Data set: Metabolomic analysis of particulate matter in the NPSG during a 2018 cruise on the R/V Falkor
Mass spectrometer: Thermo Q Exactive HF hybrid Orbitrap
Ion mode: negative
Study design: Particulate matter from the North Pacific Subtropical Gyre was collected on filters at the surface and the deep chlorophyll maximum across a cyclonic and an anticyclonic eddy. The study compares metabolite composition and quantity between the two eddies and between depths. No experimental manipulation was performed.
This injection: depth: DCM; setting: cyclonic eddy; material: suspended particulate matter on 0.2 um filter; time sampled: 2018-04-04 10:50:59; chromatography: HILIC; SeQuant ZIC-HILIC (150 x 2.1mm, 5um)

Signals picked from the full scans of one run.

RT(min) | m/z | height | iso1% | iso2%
12.53 | 83.049 | 1.3e5 | - | -
12.53 | 96.976 | 1.3e5 | - | -
12.53 | 132.867 | 1.1e5 | - | -
12.53 | 187.097 | 9.0e4 | - | -
12.55 | 157.123 | 2.9e5 | - | -
12.55 | 213.149 | 1.6e5 | - | -
12.55 | 243.124 | 1.4e5 | - | -
12.56 | 256.947 | 1.4e5 | - | -
12.56 | 158.007 | 1.2e5 | - | -
12.56 | 94.963 | 1.1e5 | - | -
12.56 | 125.035 | 9.8e4 | - | -
12.58 | 60.016 | 1.1e5 | - | -
12.59 | 60.870 | 4.8e5 | - | -
12.61 | 61.010 | 1.6e5 | - | -
12.64 | 174.940 | 1.2e5 | - | -
12.64 | 155.071 | 9.4e4 | - | -
12.65 | 206.952 | 2.8e5 | - | -
12.68 | 92.024 | 4.1e5 | - | -
12.68 | 141.965 | 1.9e5 | - | -
12.68 | 128.034 | 9.3e4 | - | -
12.70 | 65.997 | 1.7e5 | - | -
12.70 | 138.066 | 1.3e5 | - | -
12.71 | 114.019 | 1.2e5 | - | -
12.74 | 131.035 | 6.0e5 | - | -
12.74 | 133.051 | 4.1e5 | - | -
12.74 | 90.009 | 3.5e5 | - | -
12.74 | 116.024 | 1.5e5 | - | -
12.74 | 121.040 | 1.4e5 | - | -
12.74 | 119.024 | 1.2e5 | - | -
12.74 | 217.072 | 1.0e5 | - | -
12.74 | 217.108 | 9.6e4 | - | -
12.74 | 138.019 | 9.0e4 | - | -
12.76 | 156.942 | 6.9e5 | - | -
12.76 | 132.867 | 4.1e5 | - | -
12.76 | 142.962 | 3.1e5 | - | -
12.76 | 198.956 | 1.9e5 | - | -
12.76 | 99.019 | 1.8e5 | - | -
12.76 | 125.035 | 1.3e5 | - | -
12.76 | 112.998 | 1.1e5 | - | -
12.77 | 124.051 | 1.7e5 | - | -
12.77 | 96.008 | 1.0e5 | - | -
12.83 | 158.007 | 1.1e5 | - | -
12.85 | 135.944 | 1.5e5 | - | -
12.85 | 231.087 | 1.4e5 | - | -
12.85 | 165.019 | 1.3e5 | - | -
12.87 | 150.066 | 2.6e5 | - | -
12.88 | 120.056 | 5.0e5 | - | -
12.88 | 157.051 | 4.4e5 | - | -
12.88 | 121.051 | 4.4e5 | - | -
12.88 | 90.009 | 4.1e5 | - | -
12.88 | 105.045 | 3.7e5 | - | -
12.88 | 147.067 | 2.7e5 | - | -
12.88 | 186.078 | 2.3e5 | - | -
12.88 | 149.046 | 1.6e5 | - | -
12.88 | 111.019 | 1.6e5 | - | -
12.88 | 190.073 | 1.3e5 | - | -
12.88 | 137.035 | 1.2e5 | - | -
12.88 | 149.008 | 1.1e5 | - | -
12.91 | 118.941 | 2.6e5 | - | -
12.91 | 61.004 | 1.7e5 | - | -
12.93 | 98.966 | 5.5e5 | - | -
12.94 | 123.901 | 6.3e5 | - | -
12.94 | 348.870 | 5.0e5 | - | -
12.94 | 61.027 | 2.9e5 | - | -
12.94 | 60.956 | 2.5e5 | - | -
12.96 | 171.991 | 7.2e5 | - | -
12.96 | 256.877 | 3.7e5 | - | -
12.97 | 337.906 | 6.4e5 | - | -
12.97 | 210.908 | 2.1e5 | - | -
12.99 | 336.834 | 5.3e5 | - | -
13.00 | 96.910 | 3.6e5 | - | -
13.00 | 60.957 | 2.8e5 | - | -
13.02 | 140.976 | 6.5e5 | - | -
13.02 | 61.009 | 2.8e5 | - | -
13.05 | 61.002 | 5.1e5 | - | -
13.05 | 136.051 | 4.0e5 | - | -
13.05 | 81.045 | 3.2e5 | - | -
13.06 | 96.888 | 4.2e5 | - | -
13.06 | 60.947 | 3.2e5 | - | -
13.08 | 97.965 | 4.0e5 | - | -
13.09 | 82.029 | 4.8e5 | - | -
13.09 | 122.035 | 4.7e5 | - | -
13.09 | 65.997 | 4.2e5 | - | -
13.11 | 100.954 | 5.1e5 | - | -
13.12 | 198.919 | 5.4e5 | - | -
13.12 | 198.927 | 4.5e5 | - | -
13.14 | 97.049 | 3.9e5 | - | -
13.15 | 178.912 | 3.9e5 | - | -
13.20 | 100.959 | 7.1e5 | - | -
13.20 | 87.008 | 4.6e5 | - | -
13.20 | 95.983 | 4.5e5 | - | -
13.21 | 96.888 | 6.9e5 | - | -
13.21 | 152.001 | 4.1e5 | - | -
13.21 | 507.852 | 3.6e5 | - | -
13.21 | 529.823 | 3.4e5 | - | -
13.21 | 194.876 | 3.2e5 | - | -
13.23 | 512.796 | 5.9e5 | - | -
13.23 | 735.845 | 5.5e5 | - | -
13.23 | 96.924 | 4.6e5 | - | -
13.23 | 194.977 | 4.1e5 | - | -
13.23 | 752.872 | 3.5e5 | - | -
13.24 | 66.009 | 7.3e5 | - | -
13.24 | 68.013 | 7.3e5 | - | -
13.24 | 91.029 | 7.1e5 | - | -
13.24 | 132.056 | 7.0e5 | - | -
13.24 | 111.946 | 6.4e5 | - | -
13.24 | 757.814 | 5.8e5 | - | -
13.24 | 526.777 | 4.2e5 | - | -
13.24 | 157.051 | 3.2e5 | - | -
13.24 | 159.066 | 3.1e5 | - | -
13.26 | 197.922 | 2.6e5 | - | -
13.27 | 740.788 | 4.9e5 | - | -
13.27 | 195.629 | 2.7e5 | - | -
13.29 | 84.008 | 2.6e5 | - | -
13.30 | 254.871 | 5.4e5 | - | -
13.30 | 644.818 | 5.0e5 | - | -
13.32 | 178.912 | 2.7e5 | - | -
13.35 | 92.024 | 5.6e5 | - | -
13.38 | 227.419 | 5.9e5 | - | -
13.38 | 115.039 | 3.5e5 | - | -
13.40 | 170.883 | 3.6e5 | - | -
13.41 | 61.027 | 2.5e5 | - | -
13.41 | 338.831 | 2.2e5 | - | -
13.43 | 60.869 | 5.0e5 | - | -
13.43 | 99.044 | 2.7e5 | - | -
13.44 | 91.021 | 3.7e5 | - | -
13.48 | 156.902 | 6.0e5 | - | -
13.48 | 434.800 | 5.8e5 | 44 | -
13.48 | 129.055 | 3.7e5 | - | -
13.50 | 114.935 | 3.9e5 | - | -
13.50 | 81.045 | 3.8e5 | - | -
13.50 | 117.018 | 2.7e5 | - | -
13.50 | 123.055 | 2.7e5 | - | -
13.50 | 236.884 | 2.3e5 | - | -
13.54 | 254.894 | 2.2e5 | - | -
13.54 | 249.970 | 2.1e5 | - | -
13.56 | 86.024 | 2.5e5 | - | -
13.57 | 97.010 | 3.2e5 | - | -
13.59 | 60.957 | 2.7e5 | - | -
13.60 | 121.028 | 2.0e5 | - | -
13.63 | 76.969 | 2.8e5 | - | -
13.63 | 60.957 | 2.2e5 | - | -
13.65 | 60.870 | 6.1e5 | - | -
13.66 | 61.115 | 6.4e5 | - | -
13.66 | 352.812 | 2.4e5 | - | -
13.66 | 436.798 | 2.4e5 | - | -
13.66 | 147.029 | 2.0e5 | - | -
13.68 | 234.870 | 2.1e5 | - | -
13.70 | 61.017 | 3.9e5 | - | -
13.70 | 219.893 | 1.4e5 | - | -
13.71 | 227.416 | 3.0e5 | - | -
13.71 | 61.009 | 1.8e5 | - | -
13.73 | 60.870 | 5.5e5 | - | -
13.73 | 101.023 | 2.9e5 | - | -
13.73 | 60.974 | 1.5e5 | - | -
13.74 | 127.039 | 2.7e5 | - | -
13.74 | 337.835 | 1.9e5 | - | -
13.74 | 258.874 | 1.5e5 | - | -
13.77 | 121.051 | 6.8e5 | - | -
13.77 | 130.040 | 6.8e5 | - | -
13.77 | 120.056 | 6.4e5 | - | -
13.77 | 90.009 | 6.2e5 | - | -
13.77 | 134.035 | 6.1e5 | - | -
13.77 | 171.067 | 5.9e5 | - | -
13.77 | 105.045 | 5.8e5 | - | -
13.77 | 157.051 | 5.4e5 | - | -
13.77 | 133.051 | 3.8e5 | - | -
13.77 | 136.051 | 3.7e5 | - | -
13.77 | 144.056 | 3.1e5 | - | -
13.77 | 60.947 | 3.0e5 | - | -
13.77 | 96.911 | 2.6e5 | - | -
13.77 | 203.093 | 1.8e5 | - | -
13.77 | 236.884 | 1.7e5 | - | -
13.79 | 103.998 | 5.9e5 | - | -
13.79 | 272.855 | 2.4e5 | - | -
13.80 | 339.904 | 2.9e5 | - | -
13.80 | 234.907 | 1.6e5 | - | -
13.80 | 61.037 | 1.5e5 | - | -
13.82 | 336.834 | 4.6e5 | - | -
13.83 | 99.019 | 2.1e5 | - | -
13.83 | 135.944 | 1.4e5 | - | -
13.85 | 256.877 | 6.0e5 | - | -
13.85 | 205.072 | 2.2e5 | - | -
13.86 | 337.906 | 5.2e5 | - | -
13.86 | 85.028 | 1.7e5 | - | -
13.88 | 164.934 | 3.6e5 | - | -
13.88 | 134.960 | 1.3e5 | - | -
13.89 | 125.035 | 1.3e5 | - | -
13.91 | 60.870 | 5.6e5 | - | -
13.91 | 61.017 | 5.6e5 | - | -
13.91 | 210.908 | 4.0e5 | - | -
13.91 | 259.119 | 1.6e5 | - | -
13.91 | 146.035 | 1.2e5 | - | -
13.91 | 200.094 | 9.5e4 | - | -
13.92 | 96.942 | 4.1e5 | - | -
13.92 | 274.888 | 2.4e5 | - | -
13.92 | 171.102 | 1.4e5 | - | -
13.94 | 92.959 | 4.2e5 | - | -
13.95 | 61.010 | 1.5e5 | - | -
13.97 | 199.170 | 3.1e5 | - | -
